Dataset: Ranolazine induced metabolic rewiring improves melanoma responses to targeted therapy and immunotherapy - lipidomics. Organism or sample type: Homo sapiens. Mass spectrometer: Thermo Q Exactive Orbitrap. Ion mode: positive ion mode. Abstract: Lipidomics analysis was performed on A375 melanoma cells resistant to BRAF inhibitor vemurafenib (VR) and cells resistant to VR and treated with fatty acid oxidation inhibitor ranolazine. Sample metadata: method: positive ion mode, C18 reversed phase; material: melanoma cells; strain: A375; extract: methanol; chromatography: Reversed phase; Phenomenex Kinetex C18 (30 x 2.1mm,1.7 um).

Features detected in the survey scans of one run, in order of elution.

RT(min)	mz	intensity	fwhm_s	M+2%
1.02	149.060	2.8e4	82	-
1.02	146.118	2.3e4	61	-
1.02	186.080	2.2e4	60	-
1.02	193.159	1.9e4	14	-
1.02	645.414	1.7e4	42	-
1.02	446.239	1.4e4	12	-
1.05	616.464	7.6e4	7	-
1.05	660.490	6.2e4	5	-
1.05	177.044	2.7e4	77	-
1.07	572.438	8.2e4	7	-
1.07	326.233	3.1e4	64	-
1.07	436.254	1.8e4	6	-
1.07	303.232	1.6e4	12	-
1.07	202.144	1.6e4	34	-
1.07	172.097	1.4e4	9	-
1.09	184.082	1.4e5	89	-
1.09	528.411	1.1e5	7	-
1.09	200.023	2.2e4	60	-
1.09	362.291	1.9e4	31	-
1.09	505.313	1.9e4	14	-
1.09	154.123	1.4e4	7	-
1.11	484.385	1.1e5	6	-
1.11	468.310	4.3e4	10	-
1.11	515.334	2.0e4	17	-
1.11	388.254	1.9e4	23	-
1.11	334.886	1.8e4	36	-
1.11	218.070	1.6e4	27	-
1.11	360.201	1.5e4	12	-
1.13	440.359	1.3e5	6	-
1.13	241.086	4.6e4	75	-
1.15	396.333	7.9e4	5	-
1.15	152.048	3.6e4	75	-
1.15	201.063	2.0e4	21	-
1.18	335.280	5.1e4	5	-
1.18	302.306	2.3e4	5	-
1.18	363.253	1.6e4	22	-
1.20	345.185	1.2e5	6	-
1.20	417.337	4.9e4	9	-
1.20	524.299	3.5e4	9	-
1.20	240.233	2.4e4	49	-
1.20	219.211	2.0e4	44	-
1.20	332.171	2.0e4	39	-
1.20	390.213	1.9e4	45	-
1.20	212.165	1.6e4	8	-
1.20	153.055	1.5e4	22	-
1.20	245.139	1.4e4	16	-
1.22	399.251	7.5e4	14	-
1.22	257.211	6.2e4	14	-
1.22	341.270	2.3e4	27	-
1.22	291.253	2.2e4	9	-
1.22	244.191	1.9e4	9	-
1.22	434.239	1.8e4	17	-
1.24	200.060	2.0e5	87	-
1.24	494.325	9.9e4	13	-
1.24	297.205	6.5e4	8	-
1.24	134.118	2.1e4	52	-
1.24	404.265	1.8e4	23	-
1.24	353.196	1.7e4	5	-
1.26	766.532	3.1e4	8	-
1.26	180.110	2.0e4	36	-
1.26	685.205	1.9e4	43	-
1.26	257.175	1.6e4	10	-
1.26	343.175	1.6e4	8	-
1.26	276.145	1.5e4	12	-
1.28	544.341	8.5e4	7	-
1.28	722.506	2.8e4	7	-
1.28	362.254	2.5e4	79	-
1.28	225.222	2.3e4	21	-
1.31	520.341	6.8e4	10	-
1.31	244.140	3.6e4	81	-
1.31	678.480	3.4e4	10	-
1.31	479.320	2.1e4	25	-
1.31	316.212	2.1e4	69	-
1.31	210.149	2.0e4	60	-
1.31	451.266	1.8e4	10	-
1.31	517.350	1.6e4	13	-
1.31	759.224	1.5e4	36	-
1.33	526.294	1.2e5	7	-
1.33	230.248	1.2e5	81	-
1.33	634.454	3.0e4	10	-
1.33	371.328	2.6e4	31	-
1.33	158.049	2.0e4	58	-
1.33	383.206	1.8e4	9	-
1.33	209.190	1.7e4	7	-
1.35	502.294	2.8e5	7	-
1.35	313.144	1.1e5	49	-
1.35	267.172	4.0e4	55	-
1.35	478.294	3.0e4	8	-
1.35	590.427	3.0e4	12	-
1.35	270.170	2.0e4	62	-
1.35	210.113	1.9e4	43	-
1.35	292.176	1.8e4	26	-
1.35	192.139	1.7e4	51	-
1.35	272.186	1.6e4	8	-
1.37	357.301	2.3e5	16	-
1.37	466.330	1.7e5	7	-
1.37	332.332	1.4e5	22	-
1.37	297.083	4.7e4	13	-
1.37	235.206	4.2e4	60	-
1.37	318.301	4.0e4	8	-
1.37	546.401	3.1e4	10	-
1.37	217.196	2.2e4	49	-
1.37	152.071	2.0e4	43	-
1.37	385.222	1.7e4	39	-
1.39	373.296	3.8e5	8	-
1.39	390.322	2.8e5	8	-
1.39	395.278	2.8e5	8	-
1.39	431.349	2.5e5	10	-
1.39	339.290	1.5e5	22	-
1.39	265.253	9.9e4	17	-
1.39	281.248	7.8e4	71	-
1.39	397.294	5.2e4	13	-
1.39	411.251	4.1e4	14	-
1.39	253.253	3.7e4	22	-
1.39	298.347	3.5e4	40	-
1.39	375.312	3.0e4	10	-
1.39	152.107	2.9e4	83	-
1.39	206.090	2.8e4	57	-
1.39	247.242	2.8e4	20	-
1.39	475.266	2.2e4	38	-
1.39	283.227	2.2e4	60	-
1.39	284.295	2.0e4	7	-
1.39	231.252	2.0e4	22	-
1.39	210.121	1.9e4	21	-
1.39	485.324	1.8e4	9	-
1.39	191.143	1.8e4	60	-
1.39	242.139	1.7e4	22	-
1.41	508.341	3.1e4	5	-
1.41	644.495	2.9e4	9	-
1.41	458.348	2.2e4	13	-
1.41	154.142	1.7e4	8	-
1.41	160.134	1.6e4	53	-
1.44	528.309	1.3e5	7	-
1.44	403.233	4.5e4	13	-
1.44	600.468	4.1e4	13	-
1.44	381.301	3.4e4	9	-
1.44	272.259	3.0e4	53	-
1.44	316.285	2.1e4	9	-
1.46	282.280	2.1e5	8	-
1.46	599.316	1.1e5	7	-
1.46	300.290	1.0e5	9	-
1.46	491.361	5.6e4	5	-
1.46	260.117	3.2e4	79	-
1.46	432.324	2.3e4	7	-
1.46	156.102	2.3e4	79	-
1.46	462.291	1.9e4	22	-
1.46	211.097	1.7e4	36	-
1.48	556.442	5.3e4	20	-
1.48	518.321	2.7e4	7	-
1.48	399.359	2.3e4	9	-
1.48	270.251	2.1e4	52	-
1.50	526.315	3.5e5	5	-
1.50	315.175	3.0e5	5	-
1.50	408.324	1.7e5	4	-
1.50	284.332	9.6e4	13	-
1.50	584.329	7.4e4	4	-
1.50	263.237	6.7e4	57	-
1.50	512.417	5.7e4	25	-
1.50	342.309	3.4e4	29	-
1.50	158.118	2.8e4	84	-
1.50	397.333	2.6e4	27	-
1.50	236.165	1.8e4	36	-
1.50	229.108	1.8e4	12	-
1.52	468.391	7.5e4	16	-
1.52	302.306	5.3e4	5	-
1.52	341.269	3.0e4	9	-
1.52	245.227	2.6e4	36	-
1.52	281.139	2.1e4	21	-
1.52	262.165	2.0e4	51	-
1.52	234.134	2.0e4	64	-
1.52	488.324	1.7e4	8	-
1.54	454.294	1.5e5	7	-
1.54	557.324	1.3e5	5	-
1.54	313.238	1.1e5	8	-
1.54	424.364	5.6e4	21	-
1.54	492.325	3.9e4	8	-
1.54	392.288	2.7e4	82	-
1.57	258.280	4.2e4	22	-
1.57	658.511	3.0e4	13	-
1.57	226.144	2.7e4	79	-
1.57	164.107	1.9e4	58	-
1.59	480.346	2.7e5	7	-
1.59	285.207	2.5e5	7	-
1.59	299.222	1.8e5	8	-
1.59	677.381	1.0e5	8	-
1.59	179.143	2.9e4	64	-
1.59	241.180	2.8e4	82	-
1.59	193.159	2.4e4	31	-
1.59	419.316	2.2e4	36	-
1.59	207.175	2.0e4	39	-
1.59	157.123	2.0e4	61	-
1.61	480.310	3.6e5	8	-
1.61	271.191	3.1e5	7	-
1.61	320.280	1.4e5	4	-
1.61	341.209	1.1e5	5	-
1.61	627.481	1.1e5	4	-
1.61	445.195	9.6e4	5	-
1.61	211.206	8.8e4	5	-
1.61	287.186	7.4e4	5	-
1.61	443.241	7.0e4	9	-
1.61	326.379	6.3e4	20	-
1.61	402.359	5.8e4	18	-
1.61	422.340	5.5e4	5	-
1.61	301.202	5.5e4	8	-
1.61	407.239	5.1e4	5	-
1.61	299.186	5.1e4	14	-
1.61	455.385	4.5e4	27	-
1.61	313.202	4.1e4	9	-
1.61	614.484	4.1e4	23	-
1.61	347.218	3.8e4	12	-
1.61	415.281	2.9e4	16	-
1.61	186.149	2.8e4	81	-
1.61	251.186	2.8e4	78	-
1.61	244.155	2.8e4	79	-
1.61	463.266	2.8e4	14	-
1.61	149.133	2.7e4	79	-
1.61	184.134	2.7e4	79	-
1.61	573.376	2.7e4	5	-
1.61	167.143	2.7e4	77	-
1.61	283.191	2.6e4	77	-
1.61	589.371	2.6e4	14	-
1.61	360.238	2.6e4	65	-
1.61	142.123	2.5e4	79	-
1.61	205.123	2.5e4	78	-
1.61	249.149	2.5e4	81	-
1.61	407.277	2.4e4	14	-
1.61	358.222	2.4e4	20	-
1.61	167.071	2.2e4	72	-
1.61	471.308	2.1e4	10	-
1.61	246.170	2.0e4	77	-
1.63	257.175	2.7e5	5	-
1.63	427.268	2.2e5	9	19
1.63	570.458	6.5e4	20	-
1.63	463.338	6.1e4	9	-
1.63	203.113	5.7e4	84	-
1.63	371.280	5.4e4	14	-
1.63	132.143	2.9e4	34	-
1.63	381.263	2.9e4	12	-
1.63	191.180	2.8e4	64	-
1.63	413.266	2.6e4	33	-
1.63	153.128	2.6e4	62	-
1.63	460.292	2.4e4	51	-
1.63	250.144	2.4e4	75	-
1.63	163.148	2.3e4	73	-
1.63	369.264	2.2e4	8	-
1.63	380.338	2.1e4	14	-
1.63	323.295	2.1e4	22	-
1.63	400.270	2.0e4	22	-
1.65	243.160	1.9e5	5	-
1.65	229.144	1.7e5	8	-
1.65	383.316	8.7e4	5	-
1.65	526.432	7.7e4	22	-
1.65	219.091	5.7e4	60	-
1.65	510.357	5.1e4	8	-
1.65	159.033	3.9e4	83	-
1.65	379.321	2.9e4	25	-
1.65	432.296	2.9e4	52	-
1.65	165.128	2.9e4	77	-
1.65	240.233	2.2e4	14	-
1.65	485.360	2.1e4	27	-
1.67	336.327	2.9e5	5	-
1.67	412.391	1.2e5	4	-
1.67	360.363	8.0e4	14	-
1.67	245.139	5.2e4	9	-
1.67	215.165	2.7e4	55	-
1.67	395.316	2.3e4	12	-
1.67	219.211	2.2e4	10	-
1.67	262.165	2.1e4	10	-
1.70	482.406	9.6e4	21	-
1.70	506.362	6.4e4	9	-
1.70	463.131	5.5e4	4	-
1.70	625.238	2.3e4	9	-
1.70	448.255	2.3e4	75	-
1.70	210.085	2.1e4	75	-
1.72	354.285	1.5e5	104	-
1.72	352.322	8.4e4	7	-
1.72	438.380	7.6e4	27	-
1.72	410.375	6.8e4	12	-
1.72	251.047	5.1e4	22	-
1.72	494.362	3.6e4	5	-
1.72	394.354	3.3e4	12	-
1.72	250.087	3.2e4	12	-
1.72	321.279	2.5e4	10	-
1.72	684.204	2.3e4	7	-
1.72	152.071	2.0e4	7	-
1.74	464.315	1.3e5	4	-
1.74	377.327	2.3e4	8	-
1.76	485.290	1.0e5	7	-
1.76	158.154	2.7e4	82	-
1.76	199.181	2.4e4	81	-
1.76	332.207	2.3e4	35	-
1.76	177.091	2.3e4	20	-
1.76	472.327	2.2e4	34	-
1.78	299.259	1.1e5	45	-
1.78	339.251	1.0e5	5	-
1.78	584.473	4.2e4	10	-
1.78	628.501	2.6e4	12	-
1.78	135.117	2.3e4	78	-
1.81	208.134	2.5e4	81	-
1.83	436.356	3.2e5	5	-
1.83	387.311	2.6e5	5	-
1.83	496.422	7.0e4	20	-
1.83	540.447	5.7e4	15	-
1.83	402.286	2.6e4	40	-
1.83	161.133	2.5e4	73	-
1.83	147.117	2.4e4	78	-
1.83	430.317	2.2e4	10	-
1.85	452.395	7.3e4	19	-
1.85	155.071	2.9e4	82	-
1.85	446.312	2.7e4	47	-
1.87	139.095	4.3e4	79	-
1.87	132.133	3.3e4	46	-
1.89	508.377	3.5e5	6	-
1.89	256.264	2.4e5	22	-
1.89	543.345	2.2e5	6	-
1.89	497.433	7.0e4	26	-
1.89	351.327	5.4e4	17	-
1.91	685.578	3.7e5	5	-
1.91	735.485	1.8e5	5	-
1.91	412.390	1.6e5	10	-
1.91	376.319	1.1e5	5	-
1.91	157.086	1.0e5	63	-
1.91	430.389	9.8e4	15	-
1.91	241.216	9.6e4	157	-
1.91	455.261	9.1e4	30	-
1.91	159.042	8.6e4	24	-
1.91	459.307	8.4e4	19	-
1.91	465.282	8.2e4	46	-
1.91	297.243	8.0e4	98	-
1.91	443.226	7.9e4	29	-
1.91	387.200	7.4e4	33	-
1.91	449.250	7.4e4	42	-
1.91	309.131	6.5e4	32	-
1.91	323.147	6.5e4	16	-
1.91	439.232	6.3e4	32	-
1.91	603.349	6.2e4	8	-
1.91	327.180	6.0e4	39	-
1.91	535.359	5.9e4	37	-
1.91	551.319	5.8e4	19	-
1.91	437.251	5.3e4	28	-
1.91	307.190	5.0e4	32	-
1.91	545.345	4.9e4	16	-
1.91	171.138	4.7e4	63	-
1.91	407.277	4.6e4	23	-
1.91	361.234	4.4e4	43	-
1.91	595.380	4.3e4	11	-
1.93	159.742	3.8e5	5	-
1.93	221.227	3.8e5	5	-
1.93	142.426	3.7e5	5	-
1.93	797.485	2.9e5	5	-
1.93	376.212	2.9e5	42	-
1.93	298.274	2.7e5	5	-
1.93	429.252	2.7e5	15	-
1.93	125.599	2.5e5	5	-
1.93	759.529	2.3e5	6	-
1.93	413.276	2.2e5	14	-
1.93	389.338	2.1e5	6	-
1.93	427.304	2.0e5	5	-
1.93	277.285	1.6e5	6	-
1.93	255.232	1.2e5	114	-
1.93	484.271	1.2e5	14	-
1.93	706.507	1.2e5	5	-
1.93	288.254	1.1e5	37	-
1.93	354.336	1.1e5	9	-
1.93	290.269	1.0e5	29	-
1.93	521.308	9.7e4	33	-
1.93	743.551	9.5e4	9	-
1.93	709.539	9.3e4	10	-
1.93	399.199	9.2e4	34	-
1.93	466.259	9.1e4	14	-
1.93	463.266	9.1e4	47	-
1.93	437.287	9.0e4	47	-
1.93	565.334	8.6e4	46	-
1.93	403.194	8.5e4	33	-
1.93	475.266	8.4e4	47	-
1.93	137.133	8.4e4	6	-
1.93	343.296	8.2e4	52	-
1.93	393.223	7.6e4	25	-
1.93	495.329	7.4e4	49	-
1.93	485.273	7.1e4	6	-
1.93	339.180	6.9e4	34	-
1.93	467.262	6.8e4	34	-
1.93	455.298	6.8e4	19	-
1.93	151.148	6.6e4	37	-
1.93	237.222	6.4e4	29	-
1.93	383.205	6.3e4	33	-
1.93	311.222	6.1e4	11	-
1.93	199.097	6.0e4	44	-
1.93	457.291	5.9e4	26	-
1.93	395.205	5.9e4	18	-
1.93	465.319	5.9e4	10	-
1.93	383.168	5.8e4	27	-
1.93	499.411	5.6e4	9	-
1.93	140.068	5.5e4	8	-
1.93	225.113	5.2e4	27	-
1.93	335.221	5.0e4	6	-
1.93	591.385	5.0e4	9	-
1.93	476.305	4.9e4	9	-
1.93	365.105	4.8e4	9	-
1.93	377.195	4.7e4	10	-
